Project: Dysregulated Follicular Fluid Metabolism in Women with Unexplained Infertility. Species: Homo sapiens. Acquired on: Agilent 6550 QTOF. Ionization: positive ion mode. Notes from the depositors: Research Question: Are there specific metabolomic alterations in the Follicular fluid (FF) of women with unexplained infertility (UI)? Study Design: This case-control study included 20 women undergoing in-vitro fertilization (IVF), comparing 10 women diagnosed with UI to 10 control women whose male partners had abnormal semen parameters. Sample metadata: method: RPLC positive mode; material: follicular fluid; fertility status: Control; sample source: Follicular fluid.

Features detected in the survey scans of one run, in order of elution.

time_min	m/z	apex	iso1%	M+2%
2.37	116.1065	5.4e3	-	-
2.37	132.0769	4.3e3	-	-
2.37	110.0699	4.1e3	-	-
2.37	166.0712	4.0e3	-	-
2.37	156.0760	3.8e3	-	-
2.37	183.1098	2.6e3	-	-
2.37	160.0961	2.5e3	-	-
2.37	124.0768	2.4e3	-	-
2.37	142.0856	2.3e3	-	-
2.37	289.1742	2.3e3	-	-
2.37	179.0042	2.3e3	-	-
2.37	230.1011	2.2e3	-	-
2.37	157.0839	2.2e3	-	-
2.37	254.1599	2.2e3	-	-
2.37	109.0647	1.9e3	-	-
2.37	170.0885	1.8e3	-	-
2.37	192.1215	1.8e3	-	-
2.37	113.1064	1.8e3	-	-
2.37	134.0607	1.7e3	-	-
2.37	197.0047	1.7e3	-	-
2.37	188.1744	1.6e3	-	-
2.37	154.0856	1.5e3	-	-
2.37	172.0737	1.5e3	-	-
2.37	323.0928	1.4e3	-	-
2.37	150.0757	1.3e3	-	-
2.37	176.0704	1.3e3	-	-
2.37	174.0859	1.2e3	-	-
2.37	218.1529	1.2e3	-	-
2.37	424.1511	1.2e3	-	-
2.37	158.0815	1.1e3	-	-
2.37	265.1131	1.0e3	-	-
2.37	155.1160	9.5e2	-	-
2.37	178.0862	8.5e2	-	-
2.37	129.0668	8.4e2	-	-
2.37	268.1019	8.1e2	-	-
2.37	287.0913	7.8e2	-	-
2.37	143.1530	7.4e2	-	-
2.37	209.1198	5.9e2	-	-
2.37	192.0660	5.8e2	-	-
2.37	161.0373	5.6e2	-	-
